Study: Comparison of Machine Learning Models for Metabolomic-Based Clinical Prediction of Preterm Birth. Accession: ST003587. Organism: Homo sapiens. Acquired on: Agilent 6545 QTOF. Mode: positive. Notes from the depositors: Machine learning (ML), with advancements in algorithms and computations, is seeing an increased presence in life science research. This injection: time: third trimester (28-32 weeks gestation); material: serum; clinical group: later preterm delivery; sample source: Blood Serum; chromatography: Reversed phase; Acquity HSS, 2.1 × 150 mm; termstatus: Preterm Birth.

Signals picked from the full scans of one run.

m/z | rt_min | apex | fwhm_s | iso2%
388.220 | 4.09 | 2.9e4 | 3 | 2
213.110 | 4.10 | 5.0e4 | 4 | -
209.078 | 4.10 | 2.9e3 | 4 | -
171.099 | 4.11 | 1.6e4 | 4 | -
319.171 | 4.11 | 4.1e3 | 4 | -
289.125 | 4.11 | 3.3e3 | 3 | -
317.206 | 4.12 | 3.0e3 | 3 | -
193.084 | 4.14 | 1.5e4 | 3 | -
393.208 | 4.15 | 7.0e3 | 3 | -
245.185 | 4.16 | 6.3e3 | 3 | -
366.237 | 4.17 | 3.1e3 | 3 | -
388.220 | 4.17 | 9.7e4 | 3 | 1
160.133 | 4.19 | 3.8e3 | 3 | -
539.269 | 4.20 | 7.7e3 | 3 | -
215.126 | 4.21 | 2.9e5 | 6 | -
277.095 | 4.23 | 5.2e3 | 6 | -
239.125 | 4.24 | 4.5e3 | 3 | -
269.135 | 4.24 | 3.4e3 | 3 | -
614.780 | 4.24 | 3.4e3 | 3 | -
603.790 | 4.25 | 4.0e4 | 3 | -
749.420 | 4.25 | 1.5e4 | 6 | -
415.511 | 4.25 | 4.1e3 | 3 | -
402.235 | 4.25 | 3.1e3 | 3 | -
510.758 | 4.25 | 2.0e4 | 3 | -
767.430 | 4.26 | 5.4e3 | 5 | 7
652.366 | 4.26 | 3.2e3 | 13 | -
675.816 | 4.27 | 1.0e4 | 3 | -
229.104 | 4.27 | 5.0e3 | 6 | -
750.422 | 4.27 | 4.6e3 | 7 | 6
632.300 | 4.27 | 6.0e3 | 3 | -
499.288 | 4.28 | 4.7e4 | 3 | -
289.161 | 4.29 | 9.4e3 | 7 | -
245.135 | 4.29 | 4.3e3 | 3 | -
191.068 | 4.30 | 6.1e3 | 3 | -
175.034 | 4.31 | 4.3e3 | 4 | -
596.340 | 4.31 | 1.2e4 | 3 | 4
237.109 | 4.31 | 9.8e3 | 8 | -
437.234 | 4.32 | 5.0e3 | 3 | 7
211.094 | 4.32 | 4.1e3 | 4 | -
860.488 | 4.34 | 8.0e3 | 9 | -
251.125 | 4.34 | 9.5e3 | 3 | -
501.871 | 4.35 | 3.5e3 | 3 | -
489.222 | 4.35 | 3.2e3 | 4 | -
744.320 | 4.35 | 3.2e3 | 3 | -
733.330 | 4.35 | 2.3e4 | 3 | -
878.497 | 4.35 | 2.9e3 | 8 | 12
154.086 | 4.36 | 5.8e3 | 3 | 83
196.094 | 4.36 | 3.0e3 | 4 | -
213.109 | 4.38 | 3.0e3 | 4 | -
500.291 | 4.40 | 9.1e3 | 10 | -
402.235 | 4.43 | 4.2e3 | 4 | -
707.408 | 4.46 | 6.1e3 | 6 | -
275.136 | 4.46 | 3.7e3 | 3 | -
193.084 | 4.47 | 5.0e3 | 4 | -
481.260 | 4.47 | 3.4e3 | 3 | -
245.136 | 4.50 | 1.1e5 | 3 | 1
197.078 | 4.50 | 1.0e4 | 3 | -
333.187 | 4.50 | 6.8e3 | 6 | -
259.151 | 4.53 | 9.6e3 | 10 | -
818.477 | 4.53 | 3.9e3 | 8 | 11
199.094 | 4.54 | 1.3e4 | 7 | -
513.303 | 4.54 | 3.6e3 | 13 | -
279.170 | 4.55 | 1.8e4 | 5 | -
210.110 | 4.56 | 4.3e3 | 3 | -
235.094 | 4.57 | 9.7e3 | 7 | -
610.357 | 4.57 | 7.7e4 | 4 | 3
239.125 | 4.59 | 3.9e3 | 4 | -
255.119 | 4.62 | 4.4e3 | 4 | -
155.118 | 4.62 | 9.0e3 | 3 | -
177.100 | 4.63 | 2.1e5 | 4 | -
193.083 | 4.63 | 3.6e3 | 4 | -
249.109 | 4.64 | 2.8e4 | 6 | -
195.099 | 4.67 | 3.6e3 | 4 | -
377.213 | 4.69 | 5.1e3 | 5 | -
207.099 | 4.69 | 3.2e3 | 5 | -
471.195 | 4.70 | 3.7e3 | 4 | 28
721.425 | 4.71 | 3.5e4 | 12 | 5
269.099 | 4.71 | 7.5e3 | 3 | -
283.151 | 4.71 | 4.8e3 | 6 | -
267.119 | 4.71 | 3.0e3 | 3 | -
313.155 | 4.73 | 2.6e5 | 3 | 1
120.081 | 4.73 | 7.5e3 | 3 | -
303.177 | 4.74 | 5.2e3 | 8 | -
624.371 | 4.75 | 3.9e3 | 11 | 8
832.493 | 4.76 | 2.1e4 | 10 | 6
735.438 | 4.77 | 3.3e3 | 13 | -
255.119 | 4.79 | 3.4e3 | 4 | -
249.109 | 4.83 | 9.5e3 | 3 | -
475.324 | 4.83 | 3.2e3 | 3 | -
181.084 | 4.84 | 5.4e3 | 7 | -
241.104 | 4.84 | 1.6e4 | 4 | -
194.115 | 4.85 | 6.4e3 | 7 | -
225.073 | 4.86 | 6.7e3 | 4 | -
943.561 | 4.87 | 9.6e3 | 13 | -
116.107 | 4.87 | 6.9e3 | 3 | -
225.110 | 4.87 | 2.9e3 | 7 | -
229.104 | 4.88 | 3.3e3 | 6 | -
153.055 | 4.90 | 5.1e3 | 4 | -
253.104 | 4.90 | 4.7e3 | 4 | -
347.203 | 4.92 | 7.5e3 | 7 | -
